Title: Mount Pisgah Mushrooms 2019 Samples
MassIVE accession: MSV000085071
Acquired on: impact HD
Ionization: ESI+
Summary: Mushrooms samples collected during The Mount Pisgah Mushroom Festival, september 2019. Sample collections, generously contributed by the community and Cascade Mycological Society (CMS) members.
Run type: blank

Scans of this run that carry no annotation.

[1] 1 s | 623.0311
strong (>30%): 623.031 540.004 477.985
medium (5-30%): 558.016 541.008 475.988 457.977 455.983 415.965 413.970 393.964 351.949 331.945
weak (<5%): 478.981 373.954 353.949 289.931 269.924

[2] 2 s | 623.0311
strong (>30%): 623.032 540.003 477.985
medium (5-30%): 558.016 541.008 475.990 457.982 455.983 415.966 413.970 393.962 351.949 331.943 289.932 287.937
weak (<5%): 353.947 333.942

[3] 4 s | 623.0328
strong (>30%): 623.032 540.005 477.987
medium (5-30%): 558.014 541.005 475.989 455.982 415.965 413.971 393.964 351.951 331.943
weak (<5%): 559.013 478.987 457.986 391.965 333.945 287.935

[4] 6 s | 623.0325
strong (>30%): 623.032 540.003 477.984
medium (5-30%): 558.016 541.005 475.990 455.986 415.963 413.972 393.965 351.950 331.944
weak (<5%): 559.019 457.973 411.976

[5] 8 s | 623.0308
strong (>30%): 623.032 540.005
medium (5-30%): 558.013 541.007 477.985 475.990 455.984 415.966 413.969 393.964 373.956 351.949 331.947 289.933
weak (<5%): 457.976 395.960 391.969 269.925

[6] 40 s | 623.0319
strong (>30%): 623.032 540.003 477.984
medium (5-30%): 558.013 541.006 475.991 455.981 415.966 413.970 393.962 331.944 289.932
weak (<5%): 602.022 457.980 352.935 311.940

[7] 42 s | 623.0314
strong (>30%): 623.031 540.003 477.985
medium (5-30%): 558.014 541.007 478.986 475.988 457.978 455.980 415.964 413.973 393.963 351.950 331.943
weak (<5%): 411.975 354.934 311.936 289.931

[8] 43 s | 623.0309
strong (>30%): 623.031 540.005 477.983
medium (5-30%): 558.015 541.010 475.989 455.983 415.964 413.968 393.964 351.954 331.945
weak (<5%): 478.981 457.980 395.961 353.948 333.940 291.927 290.915 289.931 274.916 269.924

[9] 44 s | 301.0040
strong (>30%): 221.043 186.072 185.066
medium (5-30%): 223.040 219.027 204.018 169.053 159.059 112.969 108.043 107.034

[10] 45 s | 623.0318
strong (>30%): 623.031 540.004 477.985
medium (5-30%): 559.019 558.017 541.005 478.985 475.989 457.975 455.984 415.966 413.972 393.962 351.950 331.944 291.929 289.931

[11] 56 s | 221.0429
strong (>30%): 186.072 185.064 108.043
medium (5-30%): 221.042 187.075 176.962 169.045 107.036 79.000
weak (<5%): 148.993 113.938

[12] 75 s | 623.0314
strong (>30%): 623.032 540.004
medium (5-30%): 558.013 541.011 477.984 475.989 457.982 455.983 415.966 393.962 331.940
weak (<5%): 478.984 413.970 373.958 353.948 351.953 289.933 269.921

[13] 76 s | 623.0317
strong (>30%): 623.031 540.003 477.983
medium (5-30%): 558.015 541.005 475.989 457.978 455.983 415.968 413.971 393.963 373.959 353.947 351.947 331.943 329.947 291.924 289.934
weak (<5%): 478.978 395.956

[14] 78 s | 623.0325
strong (>30%): 623.032 540.004
medium (5-30%): 558.015 541.008 477.985 475.990 455.984 415.966 413.968 393.962 351.951 331.946
weak (<5%): 478.987 395.960 353.943

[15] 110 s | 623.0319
strong (>30%): 623.032 540.002
medium (5-30%): 558.016 541.006 477.986 475.989 455.982 415.967 413.971 393.964 351.953 331.946
weak (<5%): 602.022 478.985 457.982 290.913 289.932 125.967

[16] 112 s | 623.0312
strong (>30%): 623.031 540.004 477.984
medium (5-30%): 558.012 541.007 475.988 455.984 415.966 413.970 393.963 351.953 331.943 289.928
weak (<5%): 457.980

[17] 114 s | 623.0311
strong (>30%): 623.032 540.004 477.985
medium (5-30%): 558.014 541.005 475.989 455.984 415.966 413.971 393.964 391.971 351.953 331.945
weak (<5%): 353.948 333.942 289.934 269.922 125.966

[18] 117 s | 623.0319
strong (>30%): 623.031 558.016 540.004
medium (5-30%): 541.005 477.986 475.990 457.979 455.982 415.965 413.971 393.963 351.952 331.943 289.932
weak (<5%): 478.987 353.948

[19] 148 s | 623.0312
strong (>30%): 623.031 540.004
medium (5-30%): 558.014 541.011 477.985 475.988 457.984 455.983 415.965 413.969 393.963 351.951 331.945 289.930
weak (<5%): 353.952 349.954 290.914 287.936 269.924

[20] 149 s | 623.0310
strong (>30%): 623.033 540.003
medium (5-30%): 558.014 541.006 477.986 475.989 457.977 455.980 415.965 413.970 393.963 351.950 331.945 289.929
weak (<5%): 395.957 373.956 353.947 311.940 291.926 269.921

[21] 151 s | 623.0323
strong (>30%): 623.031 540.003
medium (5-30%): 559.020 558.016 541.008 477.984 475.989 457.978 455.983 415.967 413.969 393.964 351.952 331.944
weak (<5%): 353.945 289.936

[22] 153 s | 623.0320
strong (>30%): 623.032 540.003 477.985
medium (5-30%): 558.016 541.009 475.989 455.980 415.966 413.971 393.964 351.950 331.944
weak (<5%): 457.973 373.955 333.940 291.928 290.917 289.932

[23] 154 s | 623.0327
strong (>30%): 623.032 540.003 477.984
medium (5-30%): 558.014 541.009 475.990 455.983 415.964 413.973 393.964 333.943 331.943 289.929
weak (<5%): 457.978 394.968 351.950

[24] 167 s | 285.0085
strong (>30%): 155.991 108.019 92.023
medium (5-30%): 156.994 129.994 110.035 109.023
weak (<5%): 157.989 93.026 65.009

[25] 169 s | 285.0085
strong (>30%): 155.991 108.019 92.023
medium (5-30%): 156.994 129.994 110.035 109.022
weak (<5%): 93.027 65.010

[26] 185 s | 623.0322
strong (>30%): 623.032 540.003 477.985
medium (5-30%): 559.015 558.013 541.006 475.990 455.982 415.965 413.972 395.958 393.966 353.946 351.951 331.943 289.933 269.924
weak (<5%): 457.986 373.958

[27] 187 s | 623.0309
strong (>30%): 623.032 558.015 540.004 477.986
medium (5-30%): 541.006 475.990 457.983 455.983 415.967 413.969 393.962 351.953 331.945
weak (<5%): 395.959 353.945 311.936

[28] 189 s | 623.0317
strong (>30%): 623.031 540.004 477.985
medium (5-30%): 558.016 541.005 475.991 455.983 415.967 413.971 393.964 351.951 331.943
weak (<5%): 478.976 457.976 395.958 391.966 373.957 353.948 290.919 289.931

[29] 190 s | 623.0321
strong (>30%): 623.033 540.003 477.985
medium (5-30%): 558.013 541.006 475.990 457.979 455.983 415.966 413.969 393.963 353.943 351.952 331.946 289.930
weak (<5%): 478.981 333.940 287.936

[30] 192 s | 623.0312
strong (>30%): 623.031 558.015 540.005 477.985
medium (5-30%): 541.006 475.991 455.982 415.966 413.972 395.960 393.963 353.949 351.952 331.942 329.947 290.915 289.931 269.925
weak (<5%): 457.973 416.958 354.931

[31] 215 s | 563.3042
strong (>30%): 563.303
medium (5-30%): 416.864 148.993

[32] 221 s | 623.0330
strong (>30%): 623.032 540.005 477.984
medium (5-30%): 558.016 541.007 475.990 457.981 455.982 415.967 413.970 393.965 351.950 331.944
weak (<5%): 291.926 125.969

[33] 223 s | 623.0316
strong (>30%): 623.031 540.005 477.986
medium (5-30%): 558.016 541.006 475.990 455.982 415.965 413.970 393.963 351.949 331.945
weak (<5%): 457.978 290.916 289.932 125.968

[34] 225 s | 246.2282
strong (>30%): 246.229
medium (5-30%): 228.217 106.061 102.065 88.049
weak (<5%): 229.223 202.201 184.187 124.063 117.046 107.066 86.076 84.931 70.036

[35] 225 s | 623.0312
strong (>30%): 623.031 540.004 477.984
medium (5-30%): 558.014 541.004 475.992 457.982 455.983 415.968 413.969 393.962 351.950 331.945
weak (<5%): 559.015 373.963 353.950 289.932 269.926

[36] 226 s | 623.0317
strong (>30%): 623.032 540.005 477.985
medium (5-30%): 558.015 541.009 475.990 457.979 455.985 415.966 413.970 393.964 331.945 289.933
weak (<5%): 478.982 395.960 353.948 351.951 333.942 292.912 290.920

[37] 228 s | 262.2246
strong (>30%): 214.200
medium (5-30%): 262.225 215.203 118.063 88.049
weak (<5%): 244.213 148.990

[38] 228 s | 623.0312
strong (>30%): 623.032 540.004
medium (5-30%): 558.015 541.007 477.985 475.991 455.981 415.966 413.972 393.963 351.952 331.944
weak (<5%): 478.985 329.951 291.929 289.932

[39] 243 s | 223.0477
strong (>30%): 208.995 207.015 190.984
medium (5-30%): 210.992 209.994 208.015 192.980 191.985 151.002 132.990
weak (<5%): 214.973 198.977 196.957 194.974 189.002 180.960 178.981 176.962 169.017 152.003 91.026 73.018

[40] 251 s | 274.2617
strong (>30%): 274.261
medium (5-30%): 256.249
weak (<5%): 257.257 230.232 219.037 212.223 192.923 186.903 106.063 103.028 102.066 88.048 84.933

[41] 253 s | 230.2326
strong (>30%): 230.232
medium (5-30%): 213.226 212.221 130.977
weak (<5%): 124.064

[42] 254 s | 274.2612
strong (>30%): 274.261
medium (5-30%): 256.248 106.061 88.048
weak (<5%): 230.232 102.065 84.933

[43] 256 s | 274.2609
strong (>30%): 274.260
medium (5-30%): 256.250 254.232 235.154 230.229 106.061 100.047 95.059 88.048
weak (<5%): 102.067

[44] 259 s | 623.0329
strong (>30%): 623.032 540.004 477.983
medium (5-30%): 558.014 541.006 475.990 455.983 415.966 413.970 393.961 351.953 331.945 289.932
weak (<5%): 478.982 457.976 353.946

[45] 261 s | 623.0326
strong (>30%): 623.031 540.003
medium (5-30%): 558.015 541.007 477.985 475.989 455.985 415.965 413.972 393.965 351.950 331.943 289.930
weak (<5%): 602.022 478.980 476.990 457.983 395.959 373.953 353.947

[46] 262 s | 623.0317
strong (>30%): 623.031 540.003 477.985
medium (5-30%): 558.014 541.006 475.991 455.981 415.965 413.970 393.962 351.949 331.942 289.930 269.923
weak (<5%): 478.985 457.979 391.967 353.949 287.934

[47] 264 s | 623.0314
strong (>30%): 623.032 540.003
medium (5-30%): 558.014 541.007 477.985 475.989 457.983 455.983 415.969 413.970 393.963 351.950 331.945
weak (<5%): 373.958 333.944 329.949 290.913 289.929 287.936 125.969

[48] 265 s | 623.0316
strong (>30%): 623.030 540.003 477.984
medium (5-30%): 558.012 541.006 475.989 455.982 415.966 413.969 393.963 351.951 331.942 289.931
weak (<5%): 353.945 291.926 290.916 287.934

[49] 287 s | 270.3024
strong (>30%): 270.303
medium (5-30%): 186.203
weak (<5%): 226.231 224.131 187.211 184.189 130.980 102.105

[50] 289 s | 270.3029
strong (>30%): 270.302 186.203
medium (5-30%): 187.208
weak (<5%): 115.985 81.044

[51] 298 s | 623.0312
strong (>30%): 623.031 540.003
medium (5-30%): 558.015 541.009 477.987 475.988 455.981 415.966 413.970 393.962 351.951 331.944
weak (<5%): 394.964 352.939 289.934 269.922

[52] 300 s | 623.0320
strong (>30%): 623.032 540.005 477.985
medium (5-30%): 558.014 541.006 475.987 455.982 415.966 413.971 393.962 351.950 331.944 289.930 287.935
weak (<5%): 478.972 457.976 329.949 290.918

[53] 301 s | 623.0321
strong (>30%): 623.032 540.003
medium (5-30%): 558.016 541.013 477.986 475.992 455.982 415.965 413.972 393.964 351.956 331.944 289.932 269.924
weak (<5%): 478.992 457.979 373.956 311.936 290.914

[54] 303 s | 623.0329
strong (>30%): 623.032 540.003
medium (5-30%): 558.017 541.006 477.987 475.989 455.983 415.966 413.968 393.964 351.951 331.945
weak (<5%): 621.414 457.977 373.957 290.916 289.930 125.968

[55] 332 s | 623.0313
strong (>30%): 623.031 558.012 540.003
medium (5-30%): 541.006 477.985 475.990 455.983 415.965 413.967 393.963 351.949 333.939 331.948
weak (<5%): 559.017 457.976 395.960 391.962 329.950 291.931 287.932

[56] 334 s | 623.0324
strong (>30%): 623.031 558.015 540.003 477.985
medium (5-30%): 541.008 475.989 457.978 455.980 416.953 415.964 413.970 393.964 353.947 352.935 351.953 331.947 329.944 289.932
weak (<5%): 373.953 333.935 269.924

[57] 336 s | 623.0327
strong (>30%): 623.031 540.004 477.986
medium (5-30%): 558.017 541.005 475.988 455.983 415.968 413.974 393.964 331.943 289.932
weak (<5%): 559.012 478.988 457.977 351.953 333.938 245.924

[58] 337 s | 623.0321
strong (>30%): 623.032 540.004 477.985
medium (5-30%): 558.016 541.007 475.990 455.982 415.966 413.970 393.964 351.951 331.944 289.932 269.924
weak (<5%): 457.986 373.960 291.929

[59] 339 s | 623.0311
strong (>30%): 623.032 540.004 477.985
medium (5-30%): 558.014 541.007 475.990 457.975 455.981 415.967 413.972 393.963 351.955 331.943
weak (<5%): 391.971 353.948 289.931

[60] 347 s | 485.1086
strong (>30%): 485.107
weak (<5%): 301.053 225.023

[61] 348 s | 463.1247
strong (>30%): 300.051 299.051 281.039 225.028 223.047
medium (5-30%): 355.061 301.048 297.071 284.997 283.035 282.039 266.985 265.006 227.021 226.027 224.049 208.016 207.015 167.036 149.022
weak (<5%): 356.059 285.996

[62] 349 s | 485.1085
strong (>30%): 485.109
weak (<5%): 225.036

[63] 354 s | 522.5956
strong (>30%): 522.592
medium (5-30%): 270.308
